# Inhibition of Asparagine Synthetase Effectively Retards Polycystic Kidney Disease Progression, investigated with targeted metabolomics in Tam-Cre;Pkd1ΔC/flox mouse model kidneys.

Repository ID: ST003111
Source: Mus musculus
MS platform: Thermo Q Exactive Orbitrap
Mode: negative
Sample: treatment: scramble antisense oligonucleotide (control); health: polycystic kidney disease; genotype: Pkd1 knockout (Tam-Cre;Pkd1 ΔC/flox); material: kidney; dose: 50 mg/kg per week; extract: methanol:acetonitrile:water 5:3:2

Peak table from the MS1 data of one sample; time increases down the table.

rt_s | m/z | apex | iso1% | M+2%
172 | 538.378 | 8.6e4 | - | -
172 | 791.522 | 6.3e4 | - | -
172 | 152.002 | 1.1e5 | - | -
172 | 375.309 | 8.6e4 | - | -
172 | 245.067 | 6.7e4 | - | -
172 | 297.244 | 5.4e4 | - | -
173 | 389.292 | 5.5e5 | - | -
173 | 736.492 | 4.0e5 | 49 | -
173 | 772.525 | 3.8e5 | - | -
173 | 741.527 | 1.5e5 | - | -
173 | 327.254 | 1.4e5 | - | -
173 | 375.278 | 1.1e5 | - | -
173 | 715.492 | 7.9e4 | - | -
173 | 95.728 | 7.3e4 | - | -
173 | 725.996 | 7.2e4 | - | -
173 | 724.987 | 7.0e4 | - | -
173 | 768.497 | 5.8e4 | - | -
173 | 769.501 | 5.5e4 | - | -
173 | 328.232 | 1.7e5 | - | -
173 | 792.531 | 1.6e5 | - | -
173 | 161.046 | 8.9e4 | - | -
173 | 343.268 | 5.9e4 | - | -
173 | 88.004 | 3.4e5 | - | -
173 | 415.307 | 9.2e4 | - | -
173 | 107.923 | 7.4e4 | - | -
173 | 723.980 | 6.5e4 | - | -
173 | 536.406 | 1.2e5 | - | -
173 | 159.942 | 9.3e4 | - | -
173 | 899.565 | 9.1e4 | - | -
173 | 116.035 | 5.6e4 | - | -
173 | 521.387 | 5.6e4 | - | -
174 | 389.326 | 4.1e5 | - | -
174 | 485.349 | 1.5e5 | 45 | -
174 | 85.030 | 8.5e4 | - | -
174 | 371.138 | 6.2e4 | - | -
174 | 526.294 | 6.1e4 | - | -
174 | 106.041 | 6.3e5 | - | -
174 | 354.247 | 1.0e5 | - | -
174 | 597.529 | 3.9e5 | 41 | -
174 | 669.298 | 6.2e4 | - | -
174 | 175.061 | 5.6e4 | - | -
174 | 78.919 | 5.3e5 | - | -
174 | 863.556 | 2.6e5 | - | -
174 | 381.338 | 1.2e5 | - | -
174 | 469.283 | 9.1e4 | - | -
174 | 733.503 | 7.3e4 | 65 | -
174 | 341.196 | 6.3e4 | - | -
174 | 892.606 | 5.9e4 | - | -
174 | 277.184 | 5.7e4 | - | -
175 | 136.863 | 1.4e5 | - | -
175 | 714.508 | 9.0e4 | - | -
175 | 135.971 | 5.6e4 | - | -
175 | 375.281 | 5.5e4 | - | -
175 | 725.494 | 5.5e4 | - | -
175 | 641.591 | 1.5e5 | 31 | -
175 | 741.625 | 6.2e4 | - | -
175 | 760.515 | 6.1e4 | - | -
175 | 397.254 | 5.4e4 | - | -
176 | 330.292 | 5.7e4 | - | -
176 | 459.119 | 1.5e5 | 38 | -
176 | 297.120 | 6.4e4 | - | -
176 | 199.170 | 5.6e4 | - | -
176 | 311.296 | 5.4e5 | 22 | -
176 | 399.097 | 1.5e5 | - | -
176 | 222.125 | 1.3e5 | - | -
176 | 383.317 | 6.6e4 | - | -
176 | 369.268 | 6.0e4 | - | -
177 | 305.249 | 2.2e5 | 19 | -
177 | 474.388 | 1.7e5 | - | -
177 | 253.217 | 1.3e5 | - | -
177 | 112.988 | 7.0e4 | - | -
177 | 171.066 | 7.0e4 | - | -
177 | 301.129 | 6.2e4 | - | -
177 | 591.321 | 5.9e4 | - | -
177 | 217.108 | 5.5e4 | - | -
177 | 213.150 | 7.1e4 | - | -
177 | 662.563 | 1.1e5 | - | -
177 | 780.519 | 6.2e4 | - | -
177 | 724.485 | 5.8e4 | - | -
177 | 315.145 | 5.6e4 | - | -
178 | 661.560 | 1.4e5 | - | -
178 | 821.567 | 7.1e4 | - | -
178 | 367.241 | 7.1e4 | - | -
178 | 365.249 | 6.1e4 | - | -
178 | 828.576 | 9.3e4 | - | -
178 | 103.040 | 8.2e4 | - | -
178 | 393.312 | 7.5e4 | - | -
178 | 430.216 | 6.6e4 | - | -
178 | 677.449 | 5.7e4 | - | -
178 | 389.296 | 3.4e5 | 21 | 22
178 | 99.926 | 2.6e5 | - | -
178 | 203.056 | 7.2e4 | - | -
178 | 741.508 | 1.4e5 | 55 | -
178 | 366.222 | 1.3e5 | - | -
178 | 131.035 | 9.7e4 | - | -
178 | 98.619 | 6.1e4 | - | -
178 | 201.113 | 6.0e4 | - | -
179 | 132.868 | 5.5e5 | - | -
179 | 889.572 | 3.0e5 | 29 | -
179 | 389.287 | 1.4e5 | - | -
179 | 367.215 | 7.5e4 | - | -
179 | 240.081 | 7.1e4 | - | -
179 | 501.398 | 6.3e4 | - | -
179 | 88.004 | 3.3e5 | - | -
179 | 499.364 | 1.6e5 | - | -
179 | 136.863 | 1.5e5 | - | -
179 | 671.565 | 1.2e5 | - | -
179 | 309.174 | 7.1e4 | - | -
179 | 341.270 | 3.7e5 | 20 | -
179 | 512.290 | 7.4e4 | - | -
180 | 106.041 | 2.9e5 | - | -
180 | 797.534 | 2.4e5 | 66 | 16
180 | 337.311 | 1.3e5 | - | -
180 | 367.270 | 1.2e5 | - | -
180 | 618.485 | 8.1e4 | - | -
180 | 189.040 | 6.5e4 | - | -
180 | 365.249 | 6.3e4 | - | -
180 | 672.569 | 5.8e4 | - | -
180 | 390.330 | 7.0e4 | - | -
180 | 217.108 | 6.0e4 | - | -
180 | 844.564 | 5.5e4 | - | -
181 | 141.017 | 3.1e5 | - | -
181 | 136.863 | 1.3e5 | - | -
181 | 159.942 | 1.2e5 | - | -
181 | 903.525 | 6.9e4 | - | -
181 | 371.138 | 6.4e4 | - | -
181 | 419.320 | 6.0e4 | - | -
181 | 677.449 | 5.8e4 | - | -
181 | 240.077 | 7.8e4 | - | -
181 | 342.173 | 6.6e4 | - | -
181 | 595.370 | 5.5e4 | - | -
181 | 535.403 | 2.3e5 | - | -
181 | 136.863 | 1.6e5 | - | -
181 | 759.518 | 1.0e5 | - | -
181 | 357.280 | 7.7e4 | - | -
182 | 828.576 | 5.6e4 | - | -
182 | 761.496 | 5.4e4 | - | -
182 | 83.025 | 3.9e5 | - | -
182 | 836.541 | 6.8e4 | - | -
183 | 680.478 | 1.0e5 | - | -
183 | 819.551 | 7.0e4 | - | -
183 | 816.519 | 6.9e4 | - | -
183 | 331.140 | 5.6e4 | - | -
183 | 299.259 | 2.2e5 | - | -
183 | 136.863 | 1.3e5 | - | -
183 | 791.506 | 8.2e4 | - | -
183 | 411.348 | 5.8e4 | - | -
183 | 107.923 | 5.5e4 | - | -
183 | 132.868 | 5.5e5 | - | -
183 | 614.563 | 1.3e5 | - | -
183 | 112.988 | 7.3e4 | - | -
183 | 419.337 | 6.7e4 | - | -
183 | 171.048 | 5.7e4 | - | -
184 | 317.251 | 1.9e5 | - | -
184 | 355.158 | 1.7e5 | - | -
184 | 588.539 | 1.2e5 | - | -
184 | 248.582 | 1.2e5 | - | -
184 | 315.254 | 1.1e5 | - | -
184 | 515.281 | 8.6e4 | - | -
184 | 349.242 | 6.8e4 | - | -
184 | 171.066 | 6.0e4 | - | -
184 | 315.145 | 5.6e4 | - | -
184 | 369.259 | 1.1e5 | - | -
184 | 159.030 | 8.7e4 | - | -
184 | 591.321 | 6.4e4 | - | -
184 | 245.067 | 5.7e4 | - | -
184 | 495.318 | 4.0e5 | 40 | -
184 | 291.210 | 3.1e5 | - | -
184 | 65.170 | 2.4e5 | - | -
184 | 393.296 | 2.0e5 | 31 | 37
184 | 130.944 | 1.2e5 | - | -
184 | 913.581 | 1.1e5 | - | -
184 | 293.207 | 1.1e5 | - | -
184 | 807.602 | 9.6e4 | - | -
184 | 725.493 | 6.6e4 | - | -
184 | 680.549 | 5.6e4 | - | -
184 | 174.049 | 5.4e4 | - | -
184 | 561.438 | 5.8e5 | 40 | 10
184 | 613.560 | 2.5e5 | - | -
184 | 441.263 | 2.3e5 | - | -
184 | 337.236 | 1.9e5 | - | -
184 | 588.528 | 1.7e5 | - | -
184 | 789.591 | 1.3e5 | - | -
184 | 790.503 | 1.2e5 | - | -
184 | 790.539 | 1.2e5 | - | -
184 | 661.526 | 1.0e5 | - | -
184 | 552.273 | 8.7e4 | - | -
184 | 493.339 | 7.6e4 | - | -
184 | 468.282 | 7.0e4 | - | -
184 | 99.045 | 6.5e4 | - | -
184 | 587.355 | 5.6e4 | - | -
184 | 698.513 | 5.6e4 | - | -
185 | 485.271 | 3.0e5 | - | -
185 | 129.019 | 1.6e5 | - | -
185 | 136.863 | 1.4e5 | - | -
185 | 242.176 | 1.0e5 | - | -
185 | 621.404 | 9.4e4 | - | -
185 | 397.254 | 7.8e4 | - | -
185 | 185.118 | 6.1e4 | - | -
185 | 533.455 | 6.1e4 | - | -
185 | 528.310 | 5.7e4 | - | -
185 | 808.514 | 5.7e4 | - | -
185 | 366.219 | 1.2e5 | - | -
185 | 130.957 | 8.7e4 | - | -
185 | 287.994 | 8.0e4 | - | -
185 | 133.992 | 7.7e4 | - | -
185 | 866.464 | 7.0e4 | - | -
185 | 241.108 | 6.7e4 | - | -
185 | 897.813 | 5.6e4 | - | -
185 | 106.041 | 2.2e5 | - | -
185 | 135.971 | 6.7e4 | - | -
185 | 361.278 | 5.7e4 | - | -
185 | 97.328 | 1.2e5 | - | -
185 | 537.489 | 1.1e5 | - | -
185 | 854.591 | 6.8e4 | - | -
185 | 85.030 | 5.7e4 | - | -
186 | 68.996 | 2.1e5 | - | -
186 | 513.355 | 1.3e5 | - | -
186 | 325.275 | 8.7e4 | - | -
186 | 536.406 | 6.1e4 | - | -
186 | 112.988 | 5.7e4 | - | -
186 | 587.453 | 3.3e5 | 38 | -
186 | 327.254 | 1.8e5 | - | -
186 | 363.252 | 8.9e4 | - | -
186 | 68.061 | 7.5e4 | - | -
187 | 377.236 | 5.6e5 | 20 | -
187 | 755.641 | 4.7e5 | 54 | 19
187 | 443.356 | 4.3e5 | 25 | -
187 | 563.505 | 2.7e5 | 40 | -
187 | 317.225 | 2.5e5 | 21 | 38
187 | 67.950 | 2.2e5 | - | -
187 | 136.863 | 1.4e5 | - | -
187 | 521.334 | 1.3e5 | - | -
187 | 843.595 | 8.5e4 | - | -
187 | 70.312 | 7.9e4 | - | -
187 | 821.566 | 7.6e4 | - | -
187 | 199.170 | 5.9e4 | - | -
187 | 846.615 | 6.6e4 | - | -
187 | 725.493 | 6.2e4 | - | -
187 | 78.919 | 4.4e5 | - | -
187 | 343.267 | 6.0e4 | - | -
187 | 393.313 | 5.6e4 | - | -
187 | 116.920 | 7.9e4 | - | -
187 | 342.173 | 7.1e4 | - | -
187 | 538.387 | 7.0e4 | - | -
187 | 742.511 | 6.4e4 | - | -
188 | 818.591 | 1.9e5 | - | -
188 | 97.328 | 1.4e5 | - | -
188 | 117.933 | 1.0e5 | - | -
188 | 366.217 | 8.5e4 | - | -
188 | 389.336 | 6.8e4 | - | -
189 | 126.965 | 6.3e5 | - | -
189 | 83.025 | 4.4e5 | - | -
189 | 136.863 | 1.0e5 | - | -
189 | 171.066 | 8.9e4 | - | -
189 | 704.569 | 8.5e4 | - | -
189 | 159.939 | 6.3e5 | - | -
189 | 389.293 | 3.0e5 | - | -
189 | 417.322 | 1.7e5 | 23 | -
189 | 422.328 | 6.4e4 | - | -
190 | 160.937 | 1.8e5 | - | -
190 | 393.278 | 1.5e5 | - | -
190 | 367.270 | 1.4e5 | - | -
190 | 474.388 | 1.1e5 | - | -
190 | 819.595 | 9.9e4 | - | -
190 | 637.560 | 2.2e5 | 33 | -
190 | 135.042 | 6.6e4 | - | -
190 | 78.919 | 5.2e5 | - | -
190 | 223.118 | 6.4e4 | - | -
190 | 417.205 | 8.1e4 | - | -
190 | 267.233 | 6.7e4 | - | -
191 | 341.270 | 6.8e4 | - | -
191 | 441.250 | 7.4e4 | - | -
191 | 261.985 | 6.5e4 | - | -
191 | 203.056 | 6.1e4 | - | -
191 | 96.009 | 5.6e4 | - | -
191 | 78.919 | 5.5e5 | - | -
191 | 136.863 | 1.3e5 | - | -
191 | 132.923 | 5.6e4 | - | -
191 | 761.495 | 8.4e4 | - | -
192 | 365.249 | 5.6e4 | - | -
192 | 787.511 | 5.5e4 | - | -
192 | 593.373 | 3.9e5 | - | -
192 | 83.058 | 3.8e5 | - | -
192 | 389.293 | 3.0e5 | - | -
192 | 851.564 | 6.9e4 | - | -
192 | 426.187 | 6.6e4 | - | -
192 | 271.228 | 6.5e4 | - | -
192 | 299.150 | 6.1e4 | - | -
192 | 126.965 | 6.2e5 | - | -
192 | 239.060 | 1.0e5 | - | -
192 | 243.124 | 8.5e4 | - | -
192 | 185.118 | 8.1e4 | - | -
192 | 199.098 | 7.7e4 | - | -
192 | 369.268 | 6.1e4 | - | -
192 | 760.492 | 1.7e5 | - | -
192 | 740.518 | 1.1e5 | - | -
192 | 831.595 | 8.4e4 | - | -
192 | 804.574 | 7.9e4 | - | -
193 | 117.933 | 1.2e5 | - | -
193 | 313.079 | 1.1e5 | - | -
193 | 165.041 | 7.8e4 | - | -
193 | 365.237 | 7.8e4 | - | -
193 | 355.286 | 7.7e4 | - | -
193 | 159.939 | 6.5e5 | - | -
193 | 599.544 | 5.5e5 | 34 | 9
193 | 173.046 | 5.2e5 | - | -
193 | 180.034 | 3.2e5 | - | -
193 | 83.169 | 1.9e5 | - | -
193 | 847.443 | 1.7e5 | 56 | -
193 | 452.278 | 1.4e5 | - | -
193 | 342.247 | 1.2e5 | - | -
193 | 367.270 | 1.2e5 | - | -
193 | 366.217 | 1.2e5 | - | -
193 | 134.897 | 8.1e4 | - | -
193 | 551.362 | 7.6e4 | - | -
193 | 352.206 | 7.5e4 | - | -
193 | 309.174 | 7.2e4 | - | -
193 | 770.513 | 7.0e4 | - | -
193 | 430.216 | 6.8e4 | - | -
193 | 411.348 | 5.9e4 | - | -
193 | 828.576 | 5.8e4 | - | -
193 | 83.025 | 6.4e5 | - | -
193 | 575.453 | 7.3e4 | - | -
193 | 539.326 | 6.8e4 | - | -
193 | 687.578 | 6.1e4 | - | -
193 | 538.377 | 5.8e4 | - | -
194 | 344.173 | 7.6e4 | - | -
194 | 431.356 | 7.5e4 | - | -
194 | 743.641 | 6.5e4 | - | -
194 | 80.917 | 5.6e5 | - | -
194 | 342.173 | 9.8e4 | - | -
194 | 411.170 | 6.2e4 | - | -
194 | 199.170 | 5.5e4 | - | -
194 | 99.020 | 5.8e4 | - | -
195 | 433.333 | 1.0e5 | - | -
195 | 369.267 | 6.1e4 | - | -
195 | 136.863 | 1.1e5 | - | -
195 | 160.937 | 1.6e5 | - | -
195 | 614.563 | 7.0e4 | - | -
196 | 97.328 | 1.3e5 | - | -
196 | 677.449 | 7.7e4 | - | -
196 | 107.923 | 6.1e4 | - | -
196 | 132.868 | 4.8e5 | - | -
196 | 99.926 | 2.9e5 | - | -
196 | 136.863 | 1.4e5 | - | -
196 | 381.374 | 8.8e4 | - | -
196 | 389.335 | 6.6e4 | - | -
196 | 353.200 | 5.7e4 | - | -
197 | 78.919 | 5.9e5 | - | -
197 | 460.284 | 7.4e4 | - | -
197 | 128.933 | 6.4e4 | - | -
197 | 848.446 | 6.1e4 | - | -
197 | 202.970 | 5.5e4 | - | -
197 | 389.288 | 6.1e4 | - | -
197 | 403.306 | 1.9e5 | 22 | -
197 | 585.360 | 6.7e4 | - | -
197 | 80.917 | 6.0e5 | - | -
197 | 293.179 | 1.5e5 | - | -
197 | 534.354 | 1.1e5 | - | -
197 | 213.150 | 9.4e4 | - | -
197 | 366.217 | 8.5e4 | - | -
197 | 573.311 | 8.2e4 | - | -
197 | 512.290 | 6.3e4 | - | -
197 | 806.498 | 6.1e4 | - | -
197 | 538.387 | 6.0e4 | - | -
197 | 611.329 | 5.8e4 | - | -
198 | 171.048 | 6.8e4 | - | -
198 | 297.280 | 6.6e4 | - | -
198 | 367.270 | 1.0e5 | - | -
198 | 377.300 | 1.5e5 | - | -
198 | 245.067 | 6.4e4 | - | -
198 | 289.129 | 5.7e4 | - | -
198 | 426.187 | 5.5e4 | - | -
198 | 117.933 | 9.2e4 | - | -
198 | 199.098 | 6.1e4 | - | -
199 | 538.377 | 7.7e4 | - | -
199 | 112.988 | 7.7e4 | - | -
199 | 295.264 | 5.7e4 | - | -
199 | 599.544 | 5.7e5 | 45 | 11
199 | 365.237 | 1.3e5 | - | -
199 | 134.897 | 1.1e5 | - | -
199 | 431.356 | 1.1e5 | - | -
199 | 561.437 | 8.2e4 | - | -
199 | 575.454 | 7.9e4 | - | -
199 | 297.120 | 6.6e4 | - | -
199 | 352.206 | 6.6e4 | - | -
199 | 509.336 | 6.2e4 | - | -
199 | 864.448 | 5.8e4 | - | -
200 | 99.926 | 3.0e5 | - | -
200 | 97.328 | 9.1e4 | - | -
200 | 96.009 | 8.1e4 | - | -
200 | 93.001 | 7.4e4 | - | -
200 | 355.285 | 7.1e4 | - | -
200 | 99.020 | 5.8e4 | - | -
200 | 333.280 | 8.2e4 | - | -
200 | 85.949 | 6.9e4 | - | -
200 | 241.108 | 6.2e4 | - | -
200 | 670.300 | 6.0e4 | - | -
200 | 287.994 | 5.7e4 | - | -
